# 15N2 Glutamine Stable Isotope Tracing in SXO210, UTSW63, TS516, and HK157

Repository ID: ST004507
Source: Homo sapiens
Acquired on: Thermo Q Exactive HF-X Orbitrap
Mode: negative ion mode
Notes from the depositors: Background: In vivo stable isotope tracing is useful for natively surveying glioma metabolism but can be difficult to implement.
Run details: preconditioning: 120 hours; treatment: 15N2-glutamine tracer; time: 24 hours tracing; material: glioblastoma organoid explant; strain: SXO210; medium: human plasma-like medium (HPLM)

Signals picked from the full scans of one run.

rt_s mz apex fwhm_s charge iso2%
450 241.217 8.4e4 18 - -
450 136.937 6.0e4 13 - -
450 416.961 5.9e4 10 - -
450 273.883 5.2e4 7 - -
451 286.912 6.0e5 13 - -
451 325.184 5.1e5 15 - -
451 265.148 4.4e5 18 1 -
451 311.168 4.1e5 18 - -
451 174.954 3.4e5 28 - -
451 200.023 2.3e5 10 - -
451 78.919 2.0e5 10 - -
451 272.883 1.8e5 15 - -
451 158.970 1.6e5 30 - -
451 254.882 1.6e5 9 - -
451 212.075 1.4e5 32 - -
451 234.921 1.4e5 9 - -
451 297.153 1.3e5 18 - -
451 292.946 1.2e5 13 - -
451 171.139 9.7e4 46 - -
451 125.097 8.8e4 7 - -
451 121.039 8.7e4 6 - -
451 212.054 7.6e4 5 - -
451 337.898 6.3e4 14 - -
452 232.979 9.7e5 23 - -
452 194.906 7.1e5 23 - -
452 205.029 5.7e5 6 - -
452 139.007 2.8e5 18 - -
452 233.924 1.8e5 17 - -
452 252.884 1.7e5 11 - -
452 212.928 1.4e5 10 - -
452 100.985 1.2e5 26 - -
452 195.906 1.2e5 16 - -
452 308.995 1.2e5 5 - -
452 156.944 1.1e5 17 - -
452 233.978 9.9e4 24 - -
452 217.035 7.7e4 9 - -
452 335.902 7.3e4 17 - -
452 246.057 6.9e4 10 - -
452 338.984 6.6e4 20 - -
452 282.207 5.8e4 16 - -
454 170.997 1.1e6 14 - -
454 173.957 7.1e5 24 - -
454 165.058 6.1e5 10 - -
454 209.934 4.5e5 15 - -
454 165.022 4.0e5 11 - -
454 235.953 3.8e5 7 - -
454 112.017 3.5e5 5 - -
454 283.102 2.0e5 6 - -
454 316.980 1.9e5 7 - -
454 201.077 1.8e5 10 - -
454 119.037 1.5e5 10 - -
454 96.977 1.5e5 23 - -
454 143.107 1.4e5 42 - -
454 234.047 1.3e5 11 - -
454 421.028 1.3e5 7 - -
454 250.021 1.0e5 8 - -
454 159.041 8.3e4 6 - -
454 96.960 7.4e4 17 - -
455 137.986 5.2e5 36 - -
455 76.970 5.1e5 22 - -
455 167.023 3.7e5 7 - -
455 136.991 3.0e5 55 - -
455 131.046 2.7e5 8 - -
455 290.088 2.4e5 8 - -
455 304.016 2.4e5 6 - -
455 239.003 2.4e5 8 - -
455 343.051 1.7e5 9 - -
455 334.991 1.6e5 7 - -
455 215.039 1.2e5 5 - -
455 321.069 1.1e5 6 - -
455 235.046 8.4e4 7 - -
455 238.007 6.4e4 6 - -
455 123.904 6.0e4 29 - -
456 288.049 9.8e5 8 1 -
456 112.017 4.9e5 7 - -
456 304.027 3.8e5 8 - -
456 341.150 2.4e5 11 - -
456 241.091 2.1e5 7 - -
456 95.980 2.0e5 27 - -
456 452.139 2.0e5 8 - -
456 199.170 1.6e5 49 - -
456 227.201 1.4e5 44 - -
456 116.934 1.3e5 39 - -
456 142.051 1.1e5 10 - -
456 118.992 1.1e5 60 - -
456 94.963 7.4e4 19 - -
456 256.991 7.1e4 18 - -
457 299.087 1.0e6 9 1 -
457 165.015 5.7e5 7 - -
457 78.959 4.0e5 5 - -
457 228.039 3.6e5 11 - -
457 436.165 2.9e5 8 - -
457 243.062 2.5e5 8 - -
457 129.092 1.4e5 34 - -
457 284.110 1.3e5 9 - -
457 179.014 1.3e5 22 - -
457 316.122 1.2e5 9 - -
457 223.028 1.1e5 22 - -
457 192.087 8.9e4 9 - -
457 189.077 8.6e4 16 - -
457 154.998 7.0e4 16 - -
458 261.131 4.8e5 8 - -
458 125.900 3.2e5 29 - -
458 225.209 2.1e5 10 - -
458 324.057 2.0e5 6 - -
458 245.114 1.5e5 11 - -
458 709.241 1.4e5 5 - -
458 283.191 9.8e4 16 - -
458 165.010 9.0e4 14 - -
459 256.095 1.0e6 9 - -
459 318.095 9.4e5 9 1 -
459 152.044 8.7e5 11 - -
459 212.065 7.3e5 13 - -
459 78.959 5.3e5 7 - -
459 302.101 3.7e5 8 - -
459 167.016 3.3e5 6 - -
459 152.996 2.8e5 10 - -
459 320.072 2.7e5 6 - -
459 131.059 2.2e5 10 - -
459 72.009 2.1e5 10 - -
459 540.216 2.0e5 7 - -
459 253.009 1.9e5 8 - -
459 215.092 1.5e5 12 - -
459 221.049 1.4e5 10 - -
459 126.019 1.1e5 16 - -
459 71.014 1.1e5 18 - -
459 138.019 1.1e5 19 - -
459 199.061 1.1e5 16 - -
459 299.026 8.7e4 27 - -
459 257.043 8.1e4 6 - -
459 185.154 7.6e4 15 - -
460 164.979 1.0e6 18 - -
460 197.022 5.8e5 9 - -
460 93.034 3.5e5 19 - -
460 310.125 2.8e5 9 - -
460 336.046 2.5e5 7 - -
460 96.020 2.1e5 8 - -
460 283.029 2.1e5 8 - -
460 168.043 1.9e5 9 - -
460 149.045 1.6e5 9 - -
460 214.044 1.6e5 9 - -
460 375.153 1.4e5 7 - -
460 269.248 1.4e5 11 - -
460 227.092 1.3e5 11 - -
460 428.109 7.5e4 6 - -
460 142.996 7.3e4 6 - -
462 168.018 7.8e5 10 - -
462 292.016 7.8e5 10 - -
462 298.114 7.5e5 7 - -
462 333.047 6.5e5 10 1 -
462 271.102 5.2e5 7 - -
462 166.013 3.7e5 9 - -
462 230.016 2.6e5 6 - -
462 226.048 2.6e5 6 - -
462 215.056 2.3e5 24 - -
462 413.071 2.3e5 7 - -
463 188.021 7.7e5 15 - -
463 242.084 2.9e5 14 - -
463 203.994 2.7e5 11 - -
463 253.914 2.6e5 7 - -
463 251.917 2.4e5 5 - -
463 361.007 2.0e5 12 - -
463 127.897 1.9e5 16 - -
463 239.059 1.3e5 27 - -
463 119.011 1.2e5 17 - -
463 96.009 1.1e5 53 - -
463 185.118 7.5e4 39 - -
464 89.037 1.1e6 8 - -
464 211.001 5.1e5 8 - -
464 167.017 2.8e5 10 - -
464 190.018 2.6e5 14 - -
464 202.997 1.7e5 7 - -
465 156.001 6.3e5 37 - -
465 126.017 5.1e5 45 - -
465 194.906 4.8e5 8 - -
465 184.061 3.3e5 14 - -
465 113.061 7.5e4 22 - -
466 297.972 8.9e5 5 - -
466 110.976 7.1e5 6 - -
466 381.110 5.4e5 7 - -
466 252.884 4.9e5 5 - -
466 254.882 4.6e5 5 - -
466 279.004 3.8e5 6 - -
466 176.826 3.4e5 5 - -
466 101.062 2.4e5 6 - -
466 165.006 2.0e5 9 - -
466 86.025 1.1e5 14 - -
467 174.827 9.2e5 14 - -
467 140.071 4.9e5 10 - -
467 134.866 4.9e5 16 - -
467 136.863 3.3e5 9 - -
467 139.007 3.2e5 16 - -
467 327.181 2.5e5 17 - -
467 147.030 1.2e5 39 - -
468 134.894 1.1e6 15 - -
468 168.036 6.3e5 7 - -
468 178.072 3.1e5 20 - -
468 199.937 2.6e5 10 - -
468 335.095 2.3e5 11 - -
468 433.974 1.9e5 8 - -
468 118.969 1.8e5 22 - -
470 165.040 1.1e6 7 - -
470 347.075 1.0e6 9 - -
470 125.006 1.0e6 9 - -
470 225.212 6.9e5 23 - -
470 403.194 5.6e5 8 - -
470 179.056 4.7e5 8 - -
470 212.928 4.6e5 9 - -
470 234.930 4.6e5 3 - -
470 349.072 4.2e5 9 - -
470 343.994 2.9e5 8 - -
470 347.103 2.7e5 7 - -
470 287.911 2.7e5 16 - -
470 132.946 2.4e5 22 - -
470 580.970 2.3e5 8 - -
470 200.951 2.2e5 5 - -
470 171.831 2.1e5 14 - -
470 164.035 1.5e5 15 - -
470 344.936 1.5e5 9 - -
470 234.921 1.5e5 8 - -
470 112.040 1.4e5 27 - -
470 146.866 1.2e5 8 - -
471 75.009 1.1e6 14 - -
471 197.958 9.1e5 7 - -
471 110.008 8.5e5 6 - -
471 288.909 7.3e5 6 - -
471 125.004 6.0e5 7 - -
471 111.947 5.9e5 8 - -
471 143.989 5.6e5 8 - -
471 225.210 5.5e5 22 - -
471 251.945 4.6e5 7 - -
471 174.964 4.4e5 8 - -
471 302.928 4.2e5 8 - -
471 199.954 3.5e5 9 - -
471 253.941 3.3e5 6 - -
471 275.935 3.0e5 8 - -
471 434.892 2.9e5 8 - -
471 233.924 2.8e5 14 - -
471 335.902 2.6e5 5 - -
471 159.984 2.5e5 5 - -
471 315.904 2.0e5 8 - -
471 165.971 1.1e5 6 - -
472 329.922 1.1e6 8 - -
472 117.019 1.0e6 9 - -
472 183.963 8.3e5 14 - -
472 197.940 8.3e5 11 - -
472 254.938 7.9e5 7 - -
472 116.035 7.2e5 11 - -
472 259.920 6.4e5 9 - -
472 311.912 6.4e5 7 - -
472 246.057 5.8e5 16 - -
472 380.905 5.7e5 7 - -
472 70.946 5.6e5 7 - -
472 131.035 4.7e5 9 - -
472 72.943 4.6e5 7 - -
472 260.917 4.6e5 8 - -
472 328.061 4.5e5 7 - -
472 301.931 4.3e5 6 - -
472 379.908 4.2e5 6 - -
472 162.982 3.9e5 33 - -
472 196.065 3.7e5 11 - -
472 135.031 3.5e5 10 - -
472 137.940 3.4e5 19 - -
472 440.872 3.2e5 8 - -
472 81.953 3.0e5 10 - -
472 300.490 2.2e5 16 - -
472 248.054 2.2e5 16 - -
472 126.031 1.8e5 32 - -
472 238.108 1.5e5 24 - -
472 144.869 1.4e5 9 - -
472 77.855 1.1e5 33 - -
473 140.048 8.7e5 9 - -
473 132.030 7.3e5 8 - -
473 291.083 6.9e5 6 - -
473 102.019 6.7e5 16 - -
473 112.999 6.2e5 15 - -
473 418.000 4.4e5 9 - -
473 406.902 3.5e5 10 - -
473 176.025 3.1e5 6 - -
473 344.075 2.7e5 5 - -
473 309.096 2.7e5 6 - -
473 162.842 1.9e5 7 - -
473 136.007 1.9e5 10 - -
473 277.931 1.8e5 9 - -
473 118.992 1.7e5 24 - -
473 100.004 1.1e5 19 - -
474 88.004 9.2e5 15 - -
474 121.004 7.7e5 20 - -
474 479.117 7.1e5 10 - -
474 96.922 6.2e5 12 - -
474 145.050 4.1e5 11 - -
474 184.984 3.8e5 33 - -
474 187.097 3.7e5 12 - -
474 157.050 3.2e5 14 - -
474 121.026 3.1e5 24 - -
474 309.170 3.1e5 12 - -
474 131.957 3.0e5 10 - -
474 146.024 2.7e5 31 - -
474 80.975 2.3e5 7 - -
474 143.035 2.3e5 16 - -
474 328.962 1.9e5 10 - -
474 481.114 1.8e5 15 - -
475 110.899 1.1e6 15 - -
475 134.864 9.6e5 15 - -
475 116.972 4.9e5 14 - -
475 96.987 4.6e5 7 - -
475 165.029 4.6e5 8 - -
475 78.919 4.6e5 6 - -
475 121.032 4.5e5 9 - -
475 265.148 4.1e5 11 - -
475 165.006 3.1e5 9 - -
475 127.015 2.1e5 32 - -
476 167.836 1.0e6 5 - -
476 173.082 9.7e5 7 - -
476 169.833 7.8e5 6 - -
476 136.863 6.3e5 5 - -
476 185.029 4.9e5 9 - -
476 136.891 4.0e5 14 - -
476 181.038 3.3e5 7 - -
476 98.968 3.2e5 10 - -
476 272.070 2.9e5 5 - -
476 151.026 2.7e5 10 - -
476 72.993 2.7e5 16 - -
476 142.051 2.6e5 12 - -
476 112.896 2.5e5 12 - -
476 145.064 1.9e5 10 - -
476 145.094 1.6e5 7 - -
476 121.021 1.4e5 6 - -
476 237.124 1.1e5 27 - -
476 77.798 1.0e5 7 - -
476 100.348 8.2e4 8 - -
477 129.032 1.0e6 10 - -
477 294.052 6.4e5 7 - -
477 77.040 6.1e5 8 - -
477 121.055 5.6e5 11 - -
477 377.085 3.7e5 12 - -
477 135.031 2.7e5 7 - -
477 135.971 2.5e5 53 - -
477 171.834 2.5e5 3 - -
477 128.048 2.0e5 6 - -
477 144.992 1.9e5 16 - -
477 103.066 1.8e5 10 - -
477 222.978 1.4e5 15 - -
479 378.097 4.8e5 12 - -
479 127.051 3.7e5 11 - -
479 220.988 3.3e5 7 - -
479 262.973 1.6e5 7 - -
479 117.056 1.3e5 15 - -
480 321.021 5.1e5 10 - -
480 156.998 4.3e5 22 - -
480 203.020 2.6e5 8 - -
480 121.021 1.1e5 13 - -
481 207.011 4.4e5 10 - -
481 121.026 3.3e5 31 - -
481 229.071 1.6e5 14 - -
481 315.107 1.3e5 7 - -
482 157.123 4.2e5 348 - -
482 324.041 3.9e5 9 - -
482 317.101 3.3e5 10 - -
482 130.051 1.8e5 18 - -
482 168.989 1.0e5 18 - -
483 169.038 3.0e5 8 - -
483 298.886 1.8e5 7 - -
483 120.035 1.6e5 15 - -
483 92.975 8.5e4 13 - -
484 76.970 4.9e5 19 - -
484 95.980 2.7e5 14 - -
484 229.059 2.3e5 10 - -
484 191.002 1.5e5 9 - -
484 179.014 1.1e5 14 - -
484 116.928 1.0e5 24 - -
484 131.018 1.0e5 5 - -
484 96.977 9.2e4 6 - -
485 165.027 5.6e5 19 - -
485 301.091 5.3e5 8 - -
485 189.005 4.6e5 9 - -
485 121.026 3.9e5 7 - -
485 540.054 1.5e5 7 - -
485 269.248 7.5e4 14 - -
485 153.030 6.6e4 14 - -
487 121.054 8.1e5 17 - -
487 114.019 6.6e5 14 - -
487 305.011 5.1e5 10 - -
487 174.992 2.1e5 16 - -
487 143.107 1.4e5 26 - -
487 119.032 1.3e5 6 - -
487 141.019 1.1e5 16 - -
487 165.578 1.1e5 25 - -
488 113.035 6.5e5 11 - -
488 285.081 4.9e5 8 - -
488 305.045 2.0e5 18 - -
488 164.993 1.8e5 21 - -
488 138.019 1.3e5 17 - -
488 155.038 1.2e5 28 - -
488 71.014 8.9e4 21 - -
488 189.077 8.0e4 9 - -
488 292.946 7.7e4 8 - -
489 154.947 8.6e5 21 - -
489 163.061 2.4e5 26 - -
489 132.043 2.0e5 10 - -
